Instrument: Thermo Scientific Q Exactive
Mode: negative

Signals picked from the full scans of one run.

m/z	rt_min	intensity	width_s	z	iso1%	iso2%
312.891	16.58	1.1e5	37	-	-	-
352.850	16.58	1.0e5	30	-	-	-
196.910	16.58	5.1e4	28	-	-	-
130.135	16.58	5.0e4	7	-	-	-
235.913	16.58	3.6e4	34	-	-	-
252.924	16.59	3.6e5	38	-	-	-
234.914	16.59	3.5e5	37	-	-	-
97.000	16.59	2.5e5	7	-	-	-
330.902	16.59	1.2e5	31	1	17	-
95.010	16.59	1.2e5	7	-	-	-
78.981	16.59	7.9e4	7	-	-	-
194.901	16.59	6.6e4	32	-	-	-
141.070	16.59	6.0e4	7	-	-	-
155.063	16.59	4.9e4	6	-	-	-
89.051	16.59	3.8e4	7	-	-	-
198.983	16.62	6.9e4	44	-	-	-
273.883	16.63	1.6e5	33	-	-	-
348.912	16.63	7.2e4	30	-	-	-
196.904	16.63	5.3e4	24	-	-	-
180.038	16.63	4.1e4	198	-	-	-
280.910	16.63	3.7e4	29	-	-	-
192.911	16.64	1.6e5	34	-	-	-
350.861	16.64	1.2e5	26	-	-	-
95.976	16.64	8.3e4	40	-	-	-
274.880	16.64	5.6e4	25	-	-	-
200.943	16.64	5.1e4	42	-	-	-
97.000	16.66	1.8e5	4	-	-	-
95.011	16.66	8.7e4	4	-	-	-
78.936	16.66	7.7e4	15	-	-	-
78.982	16.66	5.7e4	3	-	-	-
141.071	16.66	5.4e4	5	-	-	-
270.889	16.66	4.1e4	27	-	-	-
130.135	16.66	3.5e4	3	-	-	-
196.902	16.67	8.3e4	25	-	-	-
155.065	16.67	3.8e4	12	-	-	-
96.985	16.69	6.5e4	13	-	-	-
96.940	16.70	6.0e4	2	-	-	-
145.098	16.73	5.9e4	93	-	-	-
155.066	16.73	5.5e4	7	-	-	-
157.976	16.73	3.5e4	13	-	-	-
313.931	16.74	7.9e4	4	-	-	-
96.985	16.74	7.0e4	19	-	-	-
157.053	16.74	5.1e4	7	-	-	-
278.001	16.75	8.1e4	4	-	-	-
352.862	16.75	4.3e4	7	-	-	-
94.951	16.76	1.3e5	16	-	-	-
192.958	16.77	1.4e5	4	-	-	-
146.966	16.78	3.5e5	5	-	-	-
96.977	16.79	2.7e5	187	-	-	-
116.035	16.80	6.4e4	4	-	-	-
156.928	16.81	2.6e5	5	-	-	-
95.980	16.83	3.8e5	202	-	-	-
97.000	16.83	1.7e5	6	-	-	-
162.940	16.84	2.6e5	13	-	-	-
168.981	16.84	3.7e4	53	-	-	-
156.001	16.85	2.2e5	210	-	-	-
99.009	16.85	3.6e4	59	-	-	-
97.000	16.86	2.1e5	13	-	-	-
136.991	16.86	1.1e5	73	-	-	-
78.981	16.86	7.0e4	13	-	-	-
155.063	16.86	5.4e4	25	-	-	-
130.134	16.86	5.4e4	13	-	-	-
89.051	16.86	3.7e4	13	-	-	-
428.857	16.86	3.6e4	10	-	-	-
119.035	16.87	3.3e5	280	-	-	-
116.960	16.87	2.7e5	11	-	-	-
232.902	16.87	1.6e5	16	-	-	-
155.066	16.87	8.2e4	9	-	-	-
365.052	16.87	7.0e4	30	-	-	-
194.937	16.87	6.4e4	9	-	-	-
99.047	16.87	5.6e4	225	-	-	-
117.955	16.87	4.8e4	11	-	-	-
298.862	16.87	4.1e4	7	-	-	-
130.061	16.88	1.6e5	242	-	-	-
140.963	16.88	1.2e5	4	-	-	-
161.944	16.88	6.5e4	9	-	-	-
134.926	16.88	5.9e4	11	-	-	-
180.041	16.88	4.6e4	194	-	-	-
72.969	16.88	3.9e4	11	-	-	-
160.949	16.89	3.3e5	11	-	-	-
96.939	16.89	1.7e5	5	-	-	-
292.924	16.89	1.7e5	9	-	-	-
97.000	16.89	1.6e5	3	-	-	-
330.880	16.89	1.3e5	13	-	-	-
238.859	16.89	1.0e5	8	-	-	-
160.968	16.89	9.9e4	9	-	-	-
116.978	16.89	9.3e4	12	-	-	-
271.999	16.89	8.7e4	30	-	-	-
78.981	16.89	5.0e4	10	-	-	-
336.818	16.89	4.3e4	6	-	-	-
139.995	16.89	3.7e4	11	-	-	-
196.926	16.90	1.2e5	9	-	-	-
290.935	16.90	1.1e5	9	-	-	-
334.838	16.90	8.9e4	8	-	-	-
154.940	16.90	6.1e4	13	-	-	-
292.828	16.90	5.4e4	8	-	-	-
88.998	16.90	3.9e4	9	-	-	-
256.947	16.91	1.9e5	8	-	-	-
82.030	16.91	9.0e4	217	-	-	-
270.935	16.91	7.3e4	11	-	-	-
150.947	16.91	5.2e4	9	-	-	-
294.903	16.92	3.1e5	14	-	-	-
212.957	16.92	2.4e5	9	-	-	-
112.986	16.92	2.3e5	316	-	-	-
270.003	16.92	2.2e5	36	-	-	-
296.882	16.92	1.1e5	8	-	-	-
143.970	16.92	9.2e4	12	-	-	-
196.945	16.92	9.2e4	12	-	-	-
216.994	16.92	7.8e4	8	-	-	-
296.901	16.92	6.8e4	8	-	-	-
116.035	16.92	6.3e4	9	-	-	-
132.946	16.92	6.2e4	12	-	-	-
167.983	16.92	5.2e4	199	-	-	-
160.993	16.92	4.5e4	9	-	-	-
184.092	16.92	4.4e4	243	-	-	-
157.986	16.92	4.0e4	10	-	-	-
256.864	16.92	3.8e4	5	-	-	-
214.956	16.92	3.7e4	7	-	-	-
367.047	16.92	3.6e4	20	-	-	-
368.912	16.92	3.5e4	6	-	-	-
252.893	16.93	2.6e5	6	-	-	-
230.913	16.93	1.3e5	8	-	-	-
256.966	16.93	1.0e5	9	-	-	-
139.976	16.93	7.1e4	11	-	-	-
282.888	16.93	6.5e4	6	-	-	-
412.883	16.93	5.0e4	7	-	-	-
252.039	16.93	3.6e4	8	-	-	-
110.072	16.93	3.5e4	14	-	-	-
318.864	16.94	2.3e5	6	-	-	-
169.087	16.94	7.9e4	315	-	-	-
198.963	16.94	6.4e4	6	-	-	-
272.895	16.94	4.9e4	6	-	-	-
298.881	16.94	3.6e4	6	-	-	-
84.009	16.94	3.5e4	29	-	-	-
194.908	16.95	1.7e5	7	-	-	-
276.854	16.95	1.4e5	6	-	-	-
222.885	16.95	1.3e5	6	-	-	-
274.961	16.96	1.2e5	8	-	-	-
320.844	16.96	7.2e4	6	-	-	-
304.870	16.96	6.4e4	7	-	-	-
156.968	16.96	4.9e4	10	-	-	-
314.906	16.96	2.5e5	7	-	-	-
214.940	16.96	1.9e5	7	-	-	-
130.060	16.96	1.7e5	3	-	-	-
326.852	16.96	1.7e5	6	-	-	-
280.908	16.96	1.4e5	6	-	-	-
238.917	16.96	1.2e5	6	-	-	-
121.031	16.96	1.0e5	66	-	-	-
342.826	16.96	8.6e4	5	-	-	-
378.886	16.96	6.2e4	5	-	-	-
402.847	16.96	5.9e4	4	-	-	-
364.891	16.96	4.7e4	3	-	-	-
320.863	16.96	4.7e4	4	-	-	-
158.925	16.96	4.6e4	9	-	-	-
154.941	16.96	4.5e4	5	-	-	-
122.025	16.96	4.2e4	8	-	-	-
124.040	16.96	4.1e4	248	-	-	-
372.938	16.96	3.5e4	5	-	-	-
276.950	16.97	3.9e5	9	-	-	-
260.880	16.97	3.4e5	5	-	-	-
280.927	16.97	2.0e5	7	-	-	-
216.929	16.97	1.9e5	9	-	-	-
180.952	16.97	1.6e5	6	-	-	-
400.868	16.97	1.4e5	9	-	-	-
396.909	16.97	1.2e5	7	-	-	-
304.889	16.97	1.0e5	5	-	-	-
358.857	16.97	8.9e4	5	-	-	-
312.917	16.97	6.8e4	4	-	-	-
240.890	16.97	6.7e4	4	-	-	-
118.952	16.97	6.0e4	6	-	-	-
255.971	16.97	5.3e4	7	-	-	-
388.852	16.97	4.1e4	3	-	-	-
238.901	16.97	3.6e4	3	-	-	-
134.973	16.98	2.4e5	10	-	-	-
240.973	16.98	2.2e5	12	-	-	-
264.934	16.98	1.6e5	7	-	-	-
256.921	16.98	1.4e5	5	-	-	-
177.983	16.98	1.1e5	11	-	-	-
97.000	16.98	1.1e5	7	-	-	-
320.920	16.98	8.5e4	6	-	-	-
336.888	16.98	7.3e4	3	-	-	-
296.959	16.98	6.9e4	6	-	-	-
206.911	16.98	6.6e4	6	-	-	-
95.025	16.98	6.5e4	45	-	-	-
159.992	16.99	1.7e5	13	-	-	-
362.912	16.99	1.2e5	6	-	-	-
128.045	16.99	6.2e4	29	-	-	-
372.878	16.99	5.6e4	3	-	-	-
254.932	16.99	4.9e4	4	-	-	-
418.891	16.99	4.5e4	5	-	-	-
374.927	16.99	4.4e4	6	-	-	-
157.053	17.00	4.0e5	6	-	-	-
222.943	17.00	1.6e5	8	-	-	-
279.932	17.00	8.1e4	6	-	-	-
322.893	17.00	8.0e4	4	-	-	-
366.844	17.00	8.0e4	4	-	-	-
117.056	17.00	7.9e4	302	-	-	-
468.876	17.00	6.7e4	6	-	-	-
400.925	17.01	3.3e5	6	-	-	-
310.878	17.01	2.8e5	6	-	-	-
240.947	17.01	2.2e5	8	-	-	-
342.883	17.01	1.9e5	6	-	-	-
320.914	17.01	1.7e5	7	-	-	-
386.873	17.01	7.8e4	5	-	-	-
416.842	17.01	7.2e4	8	-	-	-
378.962	17.01	6.5e4	6	-	-	-
248.939	17.01	4.5e4	6	-	-	-
384.894	17.02	3.1e5	6	-	-	-
140.998	17.02	2.5e5	3	-	-	-
418.974	17.02	2.5e5	8	-	-	-
222.913	17.02	2.3e5	3	-	-	-
334.896	17.02	1.9e5	11	-	-	-
158.939	17.02	1.5e5	5	-	-	-
350.870	17.02	1.4e5	5	-	-	-
370.899	17.02	1.2e5	5	-	-	-
408.855	17.02	1.2e5	5	-	-	-
296.943	17.02	1.1e5	6	-	-	-
221.948	17.02	1.1e5	6	-	-	-
358.953	17.02	1.1e5	6	-	-	-
386.949	17.02	8.3e4	7	-	-	-
490.857	17.02	7.9e4	8	-	-	-
224.916	17.02	7.9e4	4	-	-	-
432.873	17.02	7.8e4	5	-	-	-
444.914	17.02	7.5e4	5	-	-	-
454.881	17.02	7.1e4	5	-	-	-
80.012	17.02	6.9e4	6	-	-	-
444.933	17.02	6.4e4	7	-	-	-
498.845	17.02	5.9e4	5	-	-	-
542.892	17.02	5.8e4	4	-	-	-
180.977	17.02	5.8e4	10	-	-	-
380.935	17.03	4.2e5	8	-	-	-
408.912	17.03	3.6e5	7	-	-	-
458.967	17.03	3.3e5	7	-	-	-
392.881	17.03	2.3e5	7	-	-	-
466.896	17.03	2.1e5	8	-	-	-
346.938	17.03	2.0e5	6	-	-	-
268.924	17.03	2.0e5	8	-	-	-
141.041	17.03	1.8e5	3	-	-	-
548.899	17.03	1.7e5	8	-	-	-
117.929	17.03	1.1e5	4	-	-	-
540.969	17.03	1.1e5	8	-	-	-
424.886	17.03	1.1e5	5	-	-	-
272.922	17.03	1.0e5	5	-	-	-
506.889	17.03	8.2e4	4	-	-	-
404.980	17.03	6.7e4	5	-	-	-
138.971	17.03	6.1e4	8	-	-	-
362.994	17.03	6.0e4	2	-	-	-
176.044	17.03	5.7e4	10	-	-	-
140.987	17.03	4.9e4	5	-	-	-
260.999	17.03	4.7e4	5	-	-	-
140.977	17.03	4.5e4	5	-	-	-
140.981	17.03	4.1e4	6	-	-	-
194.906	17.04	2.6e5	3	-	-	-
131.083	17.04	1.9e5	18	-	-	-
280.985	17.04	1.9e5	12	-	-	-
452.902	17.04	1.4e5	5	-	-	-
254.961	17.04	9.5e4	9	-	-	-
299.006	17.04	8.1e4	8	-	-	-
356.964	17.04	7.5e4	5	-	-	-
584.960	17.04	5.2e4	3	-	-	-
262.929	17.04	5.0e4	3	-	-	-
556.887	17.05	1.9e5	6	-	-	-
474.884	17.05	1.9e5	7	-	-	-
198.966	17.05	1.5e5	7	-	-	-
428.959	17.05	1.3e5	8	-	-	-
482.871	17.05	1.1e5	6	-	-	-
498.902	17.05	1.0e5	10	-	-	-
580.848	17.05	8.8e4	4	-	-	-
206.975	17.05	7.1e4	5	-	-	-
244.963	17.06	3.5e5	11	-	-	-
376.907	17.06	3.4e5	12	-	-	-
101.981	17.06	2.9e5	5	-	-	-
490.915	17.06	2.3e5	7	-	-	-
345.962	17.06	2.2e5	9	-	-	-
482.928	17.06	2.1e5	8	-	-	-
279.990	17.06	2.1e5	8	-	-	-
346.957	17.06	1.8e5	13	-	-	-
205.974	17.06	1.6e5	7	-	-	-
428.941	17.06	1.4e5	10	-	-	-
416.899	17.06	1.4e5	10	-	-	-
534.905	17.06	1.0e5	6	-	-	-
178.980	17.06	6.8e4	11	-	-	-
183.005	17.06	6.0e4	3	-	-	-
204.877	17.06	5.7e4	6	-	-	-
304.940	17.07	3.1e5	15	-	-	-
462.938	17.07	1.8e5	8	-	-	-
354.925	17.07	1.3e5	8	-	-	-
93.046	17.07	9.3e4	6	-	-	-
283.023	17.07	8.4e4	5	-	-	-
84.991	17.07	8.3e4	8	-	-	-
156.944	17.07	7.7e4	4	-	-	-
458.910	17.08	3.0e5	9	-	-	-
322.995	17.08	2.9e5	16	-	-	-
329.980	17.08	1.7e5	9	-	-	-
173.957	17.08	1.4e5	6	-	-	-
402.917	17.08	1.4e5	6	-	-	-
248.961	17.08	1.2e5	7	-	-	-
182.989	17.08	7.9e4	8	-	-	-
213.086	17.08	7.4e4	10	-	-	-
654.922	17.09	2.2e5	10	-	-	-
232.979	17.09	2.0e5	7	-	-	-
572.919	17.09	1.9e5	7	-	-	-
510.943	17.09	1.9e5	11	-	-	-
646.877	17.09	1.9e5	4	-	-	-
486.983	17.09	1.5e5	6	-	-	-
500.977	17.09	1.5e5	9	-	-	-
247.104	17.09	1.4e5	5	-	-	-
369.972	17.09	1.1e5	6	-	-	-
616.909	17.09	1.1e5	7	-	-	-
365.964	17.09	1.0e5	6	-	-	-
206.950	17.09	9.6e4	9	-	-	-
712.906	17.09	9.1e4	6	-	-	-
329.174	17.09	9.0e4	6	-	-	-
330.964	17.10	2.1e5	10	-	-	-
564.931	17.10	1.3e5	7	-	-	-
446.930	17.10	1.1e5	4	-	-	-
142.966	17.10	6.9e4	8	-	-	-
540.913	17.11	3.6e5	11	-	-	-
524.938	17.11	3.5e5	11	-	-	-
630.903	17.11	1.4e5	7	-	-	-
510.962	17.11	1.2e5	9	-	-	-
496.949	17.11	1.1e5	6	-	-	-
388.922	17.11	1.0e5	5	-	-	-
696.932	17.12	4.2e5	11	-	-	-
232.965	17.12	2.2e5	8	-	-	-
720.894	17.12	1.5e5	7	-	-	-
451.975	17.12	1.4e5	7	-	-	-
564.874	17.12	1.2e5	10	-	-	-
447.967	17.12	1.2e5	12	-	-	-
618.922	17.12	1.1e5	4	-	-	-
592.966	17.12	1.1e5	6	-	-	-
495.918	17.12	1.1e5	5	-	-	-
585.936	17.12	7.4e4	7	-	-	-
622.917	17.13	4.3e5	15	-	-	-
606.942	17.13	3.3e5	14	-	-	-
674.951	17.13	3.0e5	11	-	-	-
592.947	17.13	2.6e5	10	-	-	-
436.928	17.13	1.8e5	10	-	-	-
280.969	17.13	1.4e5	6	-	-	-
736.925	17.13	1.1e5	8	-	-	-
180.931	17.13	3.2e5	31	-	-	-
650.989	17.13	1.6e5	5	-	-	-
246.857	17.13	1.5e5	14	-	-	-
444.991	17.13	1.3e5	10	-	-	-
650.014	17.13	1.2e5	3	-	-	-
426.935	17.13	9.7e4	5	-	-	-
712.964	17.14	4.2e5	17	-	-	-
688.945	17.14	2.4e5	12	-	-	-
580.906	17.14	2.0e5	9	-	-	-
435.952	17.14	1.8e5	11	-	-	-
443.996	17.14	1.8e5	14	-	-	-
454.945	17.14	1.7e5	7	-	-	-
638.890	17.14	1.7e5	9	-	-	-
328.794	17.14	1.3e5	8	-	-	-
74.024	17.14	9.9e4	4	-	-	-
98.975	17.15	3.1e5	15	-	-	-
262.876	17.15	2.6e5	31	-	-	-
227.005	17.15	2.0e5	10	-	-	-
124.002	17.15	1.8e5	10	-	-	-
141.194	17.15	1.4e5	6	-	-	-
198.075	17.15	9.8e4	11	-	-	-
140.009	17.15	9.6e4	4	-	-	-
404.004	17.16	3.9e5	20	-	-	-
647.944	17.16	3.3e5	3	-	-	-
248.985	17.16	2.5e5	18	-	-	-
495.946	17.16	2.3e5	8	-	-	-
404.998	17.16	2.2e5	10	-	-	-
509.968	17.16	1.9e5	11	-	-	-
662.909	17.16	1.8e5	10	-	-	-
518.931	17.16	1.7e5	7	-	-	-
517.453	17.16	1.5e5	6	-	-	-
491.953	17.16	1.3e5	10	-	-	-
143.071	17.16	1.2e5	10	-	-	-
166.994	17.17	2.9e5	12	-	-	-
778.936	17.17	2.5e5	15	-	-	-
512.958	17.17	2.5e5	6	-	-	-
245.997	17.17	1.8e5	12	-	-	-
483.937	17.17	1.6e5	7	-	-	-
487.931	17.17	1.6e5	8	-	-	-
140.989	17.17	1.5e5	8	-	-	-
101.011	17.17	1.5e5	19	-	-	-
541.979	17.17	1.3e5	3	-	-	-
329.176	17.17	1.3e5	12	-	-	-
818.928	17.17	1.3e5	5	-	-	-
141.052	17.17	1.3e5	5	-	-	-
741.928	17.17	1.2e5	4	-	-	-
99.038	17.18	3.1e5	7	-	-	-
181.087	17.18	3.0e5	4	-	-	-
591.971	17.18	2.3e5	16	-	-	-
247.105	17.18	1.4e5	11	-	-	-
744.912	17.19	2.0e5	17	-	-	-
422.968	17.19	2.0e5	9	-	-	-
307.003	17.19	1.6e5	4	-	-	-
554.460	17.19	1.2e5	7	-	-	-
569.934	17.20	3.0e5	7	-	-	-
484.468	17.20	2.0e5	6	-	-	-
121.014	17.20	2.0e5	10	-	-	-
552.027	17.20	1.7e5	7	-	-	-
626.940	17.20	1.7e5	12	-	-	-
137.028	17.20	1.6e5	8	-	-	-
